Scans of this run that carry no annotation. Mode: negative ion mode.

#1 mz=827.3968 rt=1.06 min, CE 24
92.0728 / 7, 92.9268 / 100, 94.9239 / 68, 96.9211 / 10, 116.9715 / 10, 150.8863 / 13, 152.8833 / 12, 208.8458 / 9, 210.8422 / 11, 266.8026 / 17, 268.8016 / 30, 270.7994 / 13, 326.7613 / 7, 384.7229 / 6

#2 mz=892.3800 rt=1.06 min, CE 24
92.0752 / 13, 92.9268 / 100, 94.9238 / 67, 96.9208 / 12, 116.9716 / 9, 150.8851 / 7, 152.8835 / 9, 210.8419 / 10, 234.8873 / 6, 266.8045 / 9, 268.8020 / 11, 270.7985 / 7, 316.8909 / 11, 318.8906 / 6

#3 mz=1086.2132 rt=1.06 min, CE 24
92.9269 / 100, 94.9239 / 66, 96.9209 / 6, 116.9716 / 14, 118.9686 / 5, 150.8851 / 9, 152.8830 / 9, 208.8449 / 6, 210.8412 / 7, 266.8049 / 10, 268.8023 / 12, 270.7992 / 8, 290.8510 / 6, 532.1907 / 5

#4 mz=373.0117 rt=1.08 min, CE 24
59.0125 / 13, 92.9269 / 2, 127.0003 / 100, 128.0037 / 3, 141.0161 / 73, 142.0194 / 3, 209.0043 / 6, 223.0198 / 2

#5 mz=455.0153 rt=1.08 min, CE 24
59.0125 / 13, 92.9268 / 3, 127.0004 / 100, 128.0037 / 4, 141.0161 / 97, 142.0196 / 4, 150.8858 / 1, 208.8457 / 2, 209.0043 / 13, 223.0201 / 8, 291.0084 / 4, 305.0238 / 1

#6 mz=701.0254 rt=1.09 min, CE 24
59.0124 / 7, 92.9268 / 11, 116.9715 / 6, 127.0003 / 54, 141.0161 / 100, 209.0044 / 22, 223.0201 / 30, 232.8900 / 4, 290.8491 / 7, 291.0083 / 32, 305.0239 / 28, 314.8940 / 5, 373.0116 / 9, 387.0268 / 5

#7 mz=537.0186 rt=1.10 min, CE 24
59.0124 / 8, 127.0003 / 83, 128.0038 / 3, 141.0161 / 100, 142.0194 / 4, 209.0042 / 19, 210.0069 / 1, 223.0200 / 16, 224.0230 / 1, 291.0083 / 13, 292.0105 / 1, 305.0237 / 6, 372.9260 / 1

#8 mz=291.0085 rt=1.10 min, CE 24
59.0125 / 31, 127.0003 / 100, 128.0038 / 3, 141.0161 / 48, 142.0195 / 2

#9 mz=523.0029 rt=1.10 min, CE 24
59.0124 / 5, 94.9238 / 2, 112.9846 / 20, 118.9685 / 2, 127.0003 / 100, 128.0038 / 3, 141.0161 / 46, 142.0196 / 2, 194.9884 / 8, 209.0043 / 19, 223.0201 / 6, 276.9924 / 8, 291.0084 / 10, 305.0235 / 2

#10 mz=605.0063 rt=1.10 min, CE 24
59.0124 / 5, 94.9238 / 4, 112.9846 / 15, 127.0003 / 100, 128.0038 / 3, 141.0161 / 60, 142.0196 / 3, 194.9888 / 7, 209.0043 / 26, 223.0206 / 11, 276.9926 / 14, 291.0083 / 24, 305.0238 / 5, 358.9963 / 3

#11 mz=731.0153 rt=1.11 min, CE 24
59.0124 / 5, 116.9715 / 2, 141.0161 / 100, 142.0193 / 4, 223.0201 / 34, 224.0233 / 2, 305.0239 / 36, 306.0269 / 3, 386.9466 / 3, 387.0265 / 8, 388.0298 / 1, 468.9458 / 2

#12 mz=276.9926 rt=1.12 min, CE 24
59.0125 / 15, 112.9846 / 56, 113.9874 / 1, 127.0003 / 100, 128.0037 / 4, 141.0161 / 12

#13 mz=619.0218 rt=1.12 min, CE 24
59.0124 / 6, 127.0003 / 66, 128.0039 / 2, 141.0161 / 100, 142.0196 / 4, 209.0043 / 22, 223.0202 / 23, 224.0242 / 2, 291.0083 / 22, 305.0239 / 16, 306.0264 / 1, 372.9258 / 1, 373.0105 / 5, 387.0262 / 2

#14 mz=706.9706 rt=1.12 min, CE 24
59.0125 / 4, 116.9714 / 100, 117.9750 / 1, 127.0002 / 3, 141.0160 / 36, 198.9755 / 25, 223.0202 / 9, 280.9793 / 39, 281.9829 / 2, 305.0250 / 7, 362.9832 / 14, 363.9871 / 2, 387.0280 / 2, 444.9011 / 3

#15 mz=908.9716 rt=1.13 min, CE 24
102.9557 / 10, 116.9715 / 40, 127.0003 / 18, 141.0161 / 100, 198.9758 / 13, 223.0203 / 26, 266.9636 / 17, 280.9793 / 29, 291.0086 / 13, 305.0242 / 42, 348.9676 / 19, 362.9826 / 26, 387.0272 / 21, 444.9872 / 11

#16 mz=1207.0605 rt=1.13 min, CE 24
116.9714 / 7, 127.0005 / 13, 141.0161 / 100, 223.0201 / 42, 280.9804 / 7, 291.0095 / 8, 305.0239 / 87, 387.0272 / 76, 469.0299 / 31, 550.9494 / 15, 551.0336 / 20, 632.9465 / 12, 633.0443 / 8, 714.9499 / 12

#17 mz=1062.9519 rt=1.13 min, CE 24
116.9712 / 17, 127.0004 / 26, 141.0161 / 100, 209.0042 / 10, 223.0202 / 33, 280.9797 / 11, 291.0081 / 24, 305.0243 / 49, 338.9376 / 10, 362.9828 / 18, 373.0105 / 17, 387.0282 / 28, 455.0157 / 8, 469.0288 / 12

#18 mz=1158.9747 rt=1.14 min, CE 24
116.9714 / 10, 127.0005 / 20, 141.0161 / 100, 223.0201 / 33, 291.0082 / 18, 305.0241 / 56, 306.0276 / 8, 338.9385 / 10, 362.9837 / 8, 373.0112 / 14, 387.0271 / 42, 455.0148 / 9, 469.0305 / 22, 551.0287 / 11

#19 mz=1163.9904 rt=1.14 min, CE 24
116.9713 / 21, 127.0001 / 18, 141.0161 / 100, 209.0053 / 9, 223.0198 / 25, 280.9796 / 12, 291.0090 / 20, 305.0241 / 49, 362.9825 / 23, 364.9780 / 7, 373.0112 / 18, 387.0272 / 35, 469.0301 / 12, 551.0366 / 8

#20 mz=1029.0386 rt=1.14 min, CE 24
127.0003 / 33, 141.0161 / 100, 209.0045 / 20, 223.0201 / 45, 291.0083 / 48, 305.0238 / 86, 306.0286 / 8, 373.0115 / 49, 387.0273 / 58, 455.0148 / 19, 469.0299 / 21, 537.0174 / 8, 550.9506 / 6, 618.9359 / 6

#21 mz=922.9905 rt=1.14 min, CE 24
102.9557 / 13, 116.9714 / 67, 127.0005 / 27, 141.0161 / 100, 198.9756 / 18, 223.0202 / 25, 266.9637 / 28, 280.9794 / 62, 291.0084 / 28, 305.0237 / 37, 348.9675 / 32, 362.9823 / 39, 373.0109 / 13, 387.0269 / 18

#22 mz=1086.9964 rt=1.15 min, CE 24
116.9715 / 26, 127.0004 / 25, 141.0162 / 100, 209.0035 / 12, 223.0205 / 34, 266.9637 / 13, 280.9791 / 34, 291.0088 / 20, 305.0242 / 54, 348.9660 / 20, 362.9830 / 35, 373.0113 / 20, 387.0272 / 35, 469.0317 / 14

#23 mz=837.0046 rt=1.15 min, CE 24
59.0125 / 8, 112.9848 / 10, 127.0003 / 61, 141.0162 / 100, 209.0049 / 25, 223.0201 / 26, 276.9925 / 24, 291.0086 / 40, 305.0231 / 30, 328.9857 / 18, 358.9949 / 16, 373.0118 / 17, 387.0267 / 19, 410.9864 / 18

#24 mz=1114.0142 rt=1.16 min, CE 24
92.0745 / 13, 127.0005 / 31, 141.0161 / 100, 209.0053 / 11, 223.0200 / 30, 280.9798 / 8, 291.0086 / 32, 305.0239 / 52, 306.0288 / 8, 362.9825 / 11, 373.0114 / 28, 387.0279 / 33, 455.0172 / 15, 469.0334 / 15

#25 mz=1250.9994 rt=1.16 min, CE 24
116.9717 / 12, 127.0001 / 34, 141.0161 / 100, 223.0195 / 32, 280.9796 / 14, 291.0079 / 27, 305.0238 / 42, 348.9668 / 11, 362.9836 / 12, 373.0103 / 20, 387.0266 / 36, 455.0146 / 12, 469.0294 / 16, 551.0339 / 13

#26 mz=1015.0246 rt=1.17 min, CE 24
92.0728 / 11, 127.0004 / 63, 141.0161 / 100, 209.0044 / 30, 223.0200 / 38, 276.9925 / 20, 291.0084 / 78, 305.0240 / 65, 358.9956 / 19, 373.0108 / 58, 387.0270 / 33, 455.0175 / 22, 469.0289 / 8, 537.0197 / 9

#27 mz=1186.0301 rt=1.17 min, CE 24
92.0751 / 12, 116.9714 / 11, 118.9688 / 13, 127.0004 / 31, 141.0162 / 100, 223.0204 / 30, 280.9798 / 18, 291.0083 / 30, 305.0239 / 52, 362.9836 / 21, 364.9800 / 15, 373.0116 / 22, 387.0270 / 38, 469.0302 / 17

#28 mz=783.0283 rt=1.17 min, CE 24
59.0125 / 5, 127.0003 / 49, 141.0161 / 100, 142.0193 / 3, 209.0043 / 21, 223.0201 / 35, 291.0082 / 42, 292.0116 / 3, 305.0240 / 44, 306.0269 / 4, 373.0111 / 19, 387.0268 / 14, 454.9312 / 5, 468.9475 / 3

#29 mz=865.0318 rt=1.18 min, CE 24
127.0003 / 44, 141.0161 / 100, 142.0198 / 5, 209.0042 / 23, 223.0201 / 43, 291.0082 / 50, 305.0239 / 63, 306.0265 / 6, 373.0114 / 29, 387.0268 / 29, 454.9305 / 5, 455.0147 / 6, 468.9502 / 5, 469.0250 / 5

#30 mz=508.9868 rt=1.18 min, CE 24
59.0126 / 9, 92.0720 / 5, 92.0779 / 5, 112.9846 / 55, 127.0004 / 100, 141.0161 / 73, 194.9884 / 13, 209.0040 / 17, 223.0202 / 11, 246.9812 / 6, 262.9770 / 5, 276.9926 / 11, 291.0087 / 7, 328.9858 / 4

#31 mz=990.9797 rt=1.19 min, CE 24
92.0751 / 17, 116.9715 / 31, 127.0005 / 47, 141.0161 / 100, 209.0043 / 18, 223.0209 / 25, 266.9649 / 21, 280.9799 / 27, 291.0080 / 34, 305.0243 / 57, 348.9678 / 26, 362.9828 / 23, 373.0120 / 23, 387.0282 / 26

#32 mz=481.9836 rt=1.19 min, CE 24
50.9153 / 5, 59.0127 / 25, 92.0736 / 20, 121.9650 / 5, 127.0006 / 12, 141.0161 / 81, 234.9762 / 51, 235.9740 / 100, 236.9724 / 30, 317.9795 / 10, 370.4316 / 5, 441.3080 / 5, 459.2313 / 5, 468.4545 / 5

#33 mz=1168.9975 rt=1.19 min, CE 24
92.0743 / 30, 116.9713 / 29, 127.0002 / 68, 141.0161 / 100, 209.0047 / 19, 223.0206 / 40, 280.9800 / 37, 291.0089 / 43, 305.0230 / 26, 362.9821 / 38, 373.0130 / 19, 387.0270 / 31, 530.0333 / 19, 1055.4398 / 20

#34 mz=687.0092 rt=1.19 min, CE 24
59.0125 / 6, 112.9846 / 15, 127.0003 / 100, 141.0161 / 75, 194.9883 / 9, 209.0043 / 37, 223.0201 / 20, 276.9925 / 22, 291.0084 / 45, 292.0113 / 4, 305.0238 / 17, 358.9963 / 7, 372.9306 / 6, 373.0107 / 12

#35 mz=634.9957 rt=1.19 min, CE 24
59.0124 / 6, 127.0003 / 16, 141.0161 / 100, 142.0194 / 6, 143.0208 / 2, 209.0046 / 5, 223.0200 / 23, 224.0233 / 3, 291.0082 / 6, 304.9409 / 1, 305.0243 / 20, 306.0275 / 3, 386.9451 / 3, 387.0272 / 3

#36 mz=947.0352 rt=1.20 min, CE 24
127.0002 / 37, 141.0161 / 100, 209.0040 / 23, 223.0204 / 43, 291.0082 / 58, 305.0239 / 79, 373.0113 / 37, 387.0271 / 41, 455.0156 / 15, 468.9478 / 11, 469.0286 / 14, 536.9362 / 15, 550.9529 / 8, 618.9382 / 7

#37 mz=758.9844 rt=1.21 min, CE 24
102.9557 / 24, 116.9714 / 100, 127.0005 / 52, 141.0162 / 56, 198.9755 / 18, 223.0195 / 22, 260.2472 / 13, 266.9637 / 36, 280.9802 / 80, 291.0070 / 15, 348.9622 / 15, 362.9846 / 31, 617.7112 / 16, 755.9697 / 15

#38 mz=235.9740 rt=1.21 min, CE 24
59.0125 / 100, 60.0158 / 2, 65.9316 / 1, 92.0756 / 2, 96.9684 / 2, 112.9849 / 1, 127.0002 / 2, 154.9275 / 3, 175.9619 / 1, 190.9862 / 1, 191.9838 / 6, 207.9528 / 3, 208.9513 / 2, 235.9742 / 3

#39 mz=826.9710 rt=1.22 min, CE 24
116.9715 / 49, 127.0005 / 100, 141.0156 / 41, 229.2800 / 39, 337.1229 / 47, 434.8008 / 51, 520.0286 / 44, 591.6782 / 41, 645.2964 / 38

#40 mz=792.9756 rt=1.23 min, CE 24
58.0829 / 43, 71.0416 / 51, 78.0821 / 47, 92.0752 / 55, 104.9242 / 49, 122.9204 / 52, 314.9684 / 74, 382.9601 / 62, 396.9741 / 100, 432.5251 / 62

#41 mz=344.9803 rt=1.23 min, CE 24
59.0125 / 20, 63.0112 / 2, 84.0540 / 2, 99.0049 / 3, 112.9846 / 64, 127.0003 / 51, 141.0161 / 100, 142.0197 / 4, 194.9880 / 3, 200.9548 / 3, 260.8926 / 19, 324.8852 / 2, 332.7510 / 2

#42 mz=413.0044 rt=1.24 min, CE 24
59.0125 / 12, 112.9847 / 31, 127.0001 / 100, 141.0163 / 67, 142.0201 / 9, 152.0147 / 6, 185.9809 / 5, 209.0042 / 9, 214.8610 / 5, 223.0223 / 7, 246.9811 / 23, 253.1921 / 6, 260.8931 / 10, 328.9867 / 7

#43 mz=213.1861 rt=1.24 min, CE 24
59.0124 / 19, 78.9578 / 34, 168.9200 / 14, 169.9180 / 9, 213.1857 / 100

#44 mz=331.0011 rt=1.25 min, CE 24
59.0124 / 12, 74.0304 / 4, 92.0757 / 5, 97.0181 / 4, 107.9437 / 4, 112.9845 / 19, 127.0003 / 100, 141.0163 / 46, 147.9283 / 4, 148.9280 / 4, 166.9939 / 6, 246.9827 / 8, 260.8922 / 20

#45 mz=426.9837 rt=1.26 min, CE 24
59.0124 / 16, 80.0441 / 7, 92.0741 / 12, 112.9847 / 49, 127.0000 / 55, 141.0161 / 100, 149.1717 / 7, 189.8261 / 8, 260.8933 / 28, 324.8861 / 13, 336.8598 / 8, 407.1652 / 11

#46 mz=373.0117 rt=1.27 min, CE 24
59.0125 / 11, 61.0778 / 3, 127.0003 / 100, 141.0161 / 73, 142.0195 / 5, 208.0100 / 3, 209.0047 / 7, 290.9258 / 3, 324.7467 / 3

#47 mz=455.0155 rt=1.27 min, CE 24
67.8863 / 11, 67.8902 / 11, 79.0304 / 12, 92.0727 / 14, 127.0003 / 100, 141.0161 / 74, 199.2276 / 13, 266.7178 / 12, 304.9375 / 14

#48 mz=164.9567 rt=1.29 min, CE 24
78.9578 / 18, 96.9684 / 100, 106.0400 / 1, 138.0554 / 1, 162.8929 / 4

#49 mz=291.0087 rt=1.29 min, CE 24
59.0126 / 37, 73.9364 / 4, 127.0004 / 100, 141.0159 / 42, 187.8468 / 4

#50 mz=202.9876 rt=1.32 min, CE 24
59.0126 / 24, 74.0232 / 2, 78.9577 / 5, 121.0285 / 100, 122.0318 / 8, 135.0449 / 7, 159.8936 / 3, 160.8920 / 5, 160.9763 / 4, 161.8941 / 2, 174.9922 / 10, 201.0258 / 2, 201.1506 / 1, 202.9868 / 7

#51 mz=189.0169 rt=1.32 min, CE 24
59.0125 / 4, 78.9578 / 5, 105.0448 / 4, 121.0285 / 100, 122.0319 / 7, 156.8943 / 4, 159.0145 / 4, 159.8933 / 3, 160.0153 / 2, 160.8922 / 3, 160.9767 / 5, 163.0873 / 3, 169.9621 / 2, 187.0975 / 3

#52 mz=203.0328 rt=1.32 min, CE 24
59.0125 / 20, 78.9577 / 3, 116.0497 / 1, 121.0285 / 100, 122.0321 / 7, 135.0443 / 7, 142.0649 / 1, 157.0350 / 1, 159.8932 / 4, 160.8922 / 5, 160.9765 / 3, 161.8932 / 3, 174.9921 / 9, 201.0266 / 2

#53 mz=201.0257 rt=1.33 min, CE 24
52.9044 / 4, 59.0125 / 100, 78.9578 / 49, 89.0008 / 6, 104.9066 / 5, 116.9277 / 9, 155.9023 / 6, 157.0348 / 8, 158.8927 / 12, 159.8932 / 21, 199.1333 / 13, 199.1704 / 43, 201.0253 / 30

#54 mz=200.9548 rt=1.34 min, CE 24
59.0125 / 100, 64.9150 / 4, 78.9577 / 39, 156.8942 / 5, 157.0351 / 6, 158.8930 / 7, 159.8934 / 14, 199.1338 / 15, 199.1701 / 39

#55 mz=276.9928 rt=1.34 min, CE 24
59.0126 / 20, 112.9844 / 55, 127.0001 / 100, 194.9377 / 17, 220.9343 / 13

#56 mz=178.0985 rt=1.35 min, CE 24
59.0125 / 19, 78.9578 / 17, 89.9243 / 2, 90.9224 / 1, 90.9324 / 2, 91.9199 / 2, 92.9277 / 1, 96.9684 / 100, 120.0556 / 4, 121.0286 / 2, 178.0982 / 9

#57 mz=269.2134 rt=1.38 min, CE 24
54.9978 / 10, 57.9579 / 11, 59.0124 / 48, 78.9352 / 11, 78.9577 / 24, 90.9386 / 12, 154.8152 / 11, 163.9593 / 17, 178.9688 / 12, 186.9384 / 100, 200.9545 / 38, 267.2337 / 21

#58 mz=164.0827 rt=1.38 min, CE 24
59.0125 / 4, 78.9578 / 17, 90.9224 / 4, 96.9684 / 100, 105.0444 / 3, 106.0399 / 3, 117.9276 / 4, 118.9247 / 3, 120.0555 / 3, 121.0278 / 3, 138.0553 / 5, 147.0440 / 2, 161.8936 / 3, 164.0828 / 3

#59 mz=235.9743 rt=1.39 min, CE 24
59.0125 / 100, 60.0159 / 2, 190.9863 / 1, 191.9836 / 8, 207.9527 / 3, 208.9517 / 2, 209.9491 / 2, 235.9739 / 3

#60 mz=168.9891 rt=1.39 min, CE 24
73.9858 / 5, 78.9577 / 24, 85.0282 / 5, 98.9359 / 5, 125.0703 / 6, 125.0961 / 9, 149.0091 / 8, 168.9889 / 100

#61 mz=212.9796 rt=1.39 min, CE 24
51.9226 / 8, 59.0124 / 23, 73.8773 / 9, 78.9577 / 55, 168.9063 / 11, 168.9200 / 37, 168.9889 / 100, 169.9180 / 23, 199.0128 / 11, 211.1701 / 14

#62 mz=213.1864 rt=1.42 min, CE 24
59.0124 / 14, 78.9578 / 37, 127.8325 / 6, 157.9499 / 6, 168.9198 / 19, 168.9888 / 10, 169.9183 / 18, 179.8596 / 9, 180.8592 / 27, 211.1718 / 7, 213.1858 / 100

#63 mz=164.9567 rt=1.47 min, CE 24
51.0353 / 3, 59.0124 / 6, 78.9578 / 21, 90.9223 / 4, 96.9684 / 100, 105.0449 / 3, 106.0402 / 6, 116.9269 / 3, 118.9230 / 7, 120.0560 / 3, 138.0552 / 4, 142.9240 / 3, 162.8928 / 13, 162.9309 / 7

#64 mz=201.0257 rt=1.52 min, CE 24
59.0125 / 100, 78.9578 / 12, 95.1212 / 5, 116.9274 / 7, 157.0351 / 9, 159.8927 / 9, 199.1347 / 15, 199.1703 / 30, 201.0262 / 23

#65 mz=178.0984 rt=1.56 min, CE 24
59.0125 / 100, 71.0124 / 4, 78.9577 / 32, 89.9244 / 9, 90.9223 / 8, 90.9322 / 12, 91.0287 / 3, 91.9198 / 11, 92.9278 / 7, 96.9685 / 97, 106.9272 / 4, 120.0558 / 12, 149.0711 / 4, 178.0977 / 31

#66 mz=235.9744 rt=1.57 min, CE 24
59.0125 / 100, 60.0159 / 2, 175.9623 / 1, 190.9864 / 1, 191.9834 / 7, 207.9521 / 4, 208.9516 / 2, 209.9490 / 1, 235.9742 / 3

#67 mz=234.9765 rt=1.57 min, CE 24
59.0125 / 100, 60.0157 / 1, 174.9547 / 1, 175.9632 / 1, 190.9862 / 1, 191.9836 / 8, 207.9518 / 4, 208.9518 / 2, 234.9762 / 2

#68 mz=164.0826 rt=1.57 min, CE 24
59.0124 / 9, 78.9576 / 17, 90.9222 / 7, 91.9297 / 6, 96.9685 / 100, 105.0449 / 11, 106.0400 / 9, 115.9195 / 7, 118.9231 / 11, 120.0556 / 10, 138.0550 / 11, 142.9247 / 10, 161.8935 / 8, 164.0827 / 12

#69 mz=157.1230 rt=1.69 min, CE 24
59.0125 / 43, 78.9578 / 10, 88.9509 / 3, 96.9683 / 9, 97.0645 / 7, 99.9244 / 8, 100.9326 / 6, 113.0962 / 7, 113.9251 / 8, 115.9200 / 22, 116.9273 / 10, 139.0759 / 4, 157.1227 / 100

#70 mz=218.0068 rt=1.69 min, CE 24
59.0125 / 100, 60.0157 / 3, 78.9576 / 5, 96.9684 / 16, 116.9275 / 2, 168.2169 / 2, 171.1976 / 2, 174.9920 / 48, 175.9949 / 2, 198.9179 / 3, 218.0045 / 4

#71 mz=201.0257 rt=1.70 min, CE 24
59.0125 / 100, 78.9577 / 14, 116.9275 / 11, 154.9040 / 5, 155.9023 / 8, 157.0346 / 9, 158.8923 / 7, 159.8932 / 12, 199.1333 / 11, 199.1702 / 37, 201.0254 / 30

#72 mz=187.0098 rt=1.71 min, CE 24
59.0124 / 46, 61.9371 / 13, 77.8840 / 13, 96.0679 / 14, 127.9126 / 17, 159.0145 / 100, 185.1178 / 47, 185.1546 / 88

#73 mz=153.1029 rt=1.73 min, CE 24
59.0125 / 53, 65.9972 / 47, 67.0286 / 22, 81.0445 / 53, 82.0284 / 20, 95.0603 / 55, 96.9684 / 38, 109.0391 / 21, 118.8989 / 63, 120.8959 / 57, 136.0160 / 100, 151.0393 / 23, 151.0863 / 31, 153.1025 / 48

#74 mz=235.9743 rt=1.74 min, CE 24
59.0125 / 100, 60.0159 / 2, 190.9866 / 1, 191.9836 / 8, 207.9523 / 3, 208.9501 / 2, 209.9496 / 1, 235.9736 / 3

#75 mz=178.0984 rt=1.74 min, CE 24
59.0125 / 100, 71.0127 / 4, 78.9578 / 21, 89.9244 / 10, 90.9225 / 6, 90.9321 / 13, 91.9199 / 8, 92.9277 / 14, 96.9684 / 62, 106.0395 / 3, 106.9273 / 4, 120.0556 / 8, 175.9536 / 4, 178.0983 / 28

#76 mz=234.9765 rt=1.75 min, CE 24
59.0125 / 100, 60.0158 / 1, 175.9630 / 1, 190.9860 / 1, 191.9838 / 8, 207.9519 / 4, 208.9507 / 3, 234.9760 / 3

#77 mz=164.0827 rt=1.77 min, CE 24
59.0124 / 15, 78.9576 / 22, 79.0286 / 14, 90.9223 / 24, 96.9685 / 100, 105.0448 / 15, 106.0396 / 13, 117.9461 / 9, 118.9234 / 24, 121.0281 / 11, 138.0551 / 14, 151.9517 / 14, 161.8934 / 11, 164.0821 / 17

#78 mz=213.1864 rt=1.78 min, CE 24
59.0126 / 12, 78.9577 / 46, 168.9200 / 28, 169.9189 / 10, 175.8806 / 5, 178.8591 / 8, 179.8593 / 12, 180.8590 / 39, 181.8568 / 9, 182.8591 / 7, 198.0274 / 5, 213.1860 / 100

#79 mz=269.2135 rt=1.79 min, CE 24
59.0124 / 71, 139.0289 / 17, 221.8876 / 18, 248.0999 / 19, 267.2346 / 23, 269.2148 / 100

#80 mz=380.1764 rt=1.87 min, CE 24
63.4261 / 19, 70.1168 / 21, 77.3827 / 16, 88.8108 / 19, 112.8221 / 18, 138.0224 / 100, 202.9872 / 19, 221.2532 / 20

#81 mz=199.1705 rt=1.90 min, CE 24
59.0124 / 25, 70.0036 / 6, 78.9578 / 26, 98.8640 / 8, 155.9018 / 19, 156.8947 / 21, 196.8959 / 8, 199.1703 / 100

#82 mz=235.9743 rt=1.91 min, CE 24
59.0125 / 100, 60.0159 / 2, 175.9629 / 1, 191.9836 / 8, 207.9520 / 4, 208.9508 / 2, 209.9490 / 2, 235.9737 / 3

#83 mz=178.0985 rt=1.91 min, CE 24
59.0125 / 100, 78.9578 / 15, 89.9244 / 10, 90.9223 / 6, 90.9323 / 14, 91.9201 / 17, 91.9303 / 4, 92.9278 / 14, 96.9684 / 47, 120.0556 / 10, 132.9594 / 4, 133.9420 / 3, 151.9519 / 4, 178.0982 / 31

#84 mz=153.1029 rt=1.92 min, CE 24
59.0124 / 48, 65.9971 / 41, 66.0333 / 21, 67.0289 / 32, 81.0446 / 48, 95.0601 / 100, 111.0187 / 26, 118.8988 / 63, 120.8962 / 67, 136.0159 / 25, 153.1025 / 61

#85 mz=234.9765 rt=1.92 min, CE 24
59.0125 / 100, 60.0159 / 1, 175.9621 / 2, 190.9860 / 2, 191.9835 / 10, 207.9521 / 4, 208.9520 / 2, 234.9757 / 3

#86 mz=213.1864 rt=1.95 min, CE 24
59.0123 / 16, 78.9577 / 47, 168.9200 / 21, 169.1595 / 7, 169.9185 / 24, 170.9161 / 9, 179.8583 / 17, 180.8588 / 41, 181.8579 / 8, 182.8583 / 9, 211.1708 / 10, 213.1859 / 100

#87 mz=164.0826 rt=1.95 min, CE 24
59.0125 / 40, 90.9222 / 28, 96.9685 / 100, 115.9195 / 27, 116.9273 / 11, 117.9456 / 13, 118.9232 / 48, 120.0555 / 24, 121.0284 / 26, 138.0550 / 28, 142.9240 / 14, 151.9517 / 12, 161.8938 / 15, 164.0822 / 29

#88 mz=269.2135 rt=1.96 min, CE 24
59.0124 / 57, 84.0020 / 14, 97.0526 / 14, 117.0178 / 13, 186.9393 / 16, 232.7371 / 15, 269.2137 / 100

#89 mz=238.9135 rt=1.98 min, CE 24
59.0125 / 100, 60.0158 / 4, 61.0168 / 3, 78.9576 / 5, 116.9274 / 9, 142.9240 / 5, 194.9056 / 13, 209.9485 / 5, 238.9138 / 6

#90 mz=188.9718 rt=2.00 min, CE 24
59.0124 / 42, 85.0442 / 13, 105.0448 / 14, 132.0554 / 18, 159.0145 / 43, 159.8919 / 19, 160.0164 / 13, 160.8921 / 15, 160.9762 / 100, 164.9373 / 13, 188.9724 / 19

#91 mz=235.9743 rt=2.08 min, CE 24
59.0125 / 100, 60.0160 / 2, 191.9834 / 7, 207.9523 / 3, 208.9503 / 2, 209.9488 / 1, 235.9745 / 3

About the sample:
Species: Homo sapiens
Acquired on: Thermo Q Exactive Orbitrap
Study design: Untargeted lipidomics of three human cell types (THP1, K562 and mobilized peripheral blood CD34+ cells) at baseline, focusing on phospholipids relevant to endosomal antiviral immunity. The design compares cell types, each with three replicates, in both ionisation polarities.
Strain: K562
Material: cultured cells
Genotype: IFITM3 overexpression
This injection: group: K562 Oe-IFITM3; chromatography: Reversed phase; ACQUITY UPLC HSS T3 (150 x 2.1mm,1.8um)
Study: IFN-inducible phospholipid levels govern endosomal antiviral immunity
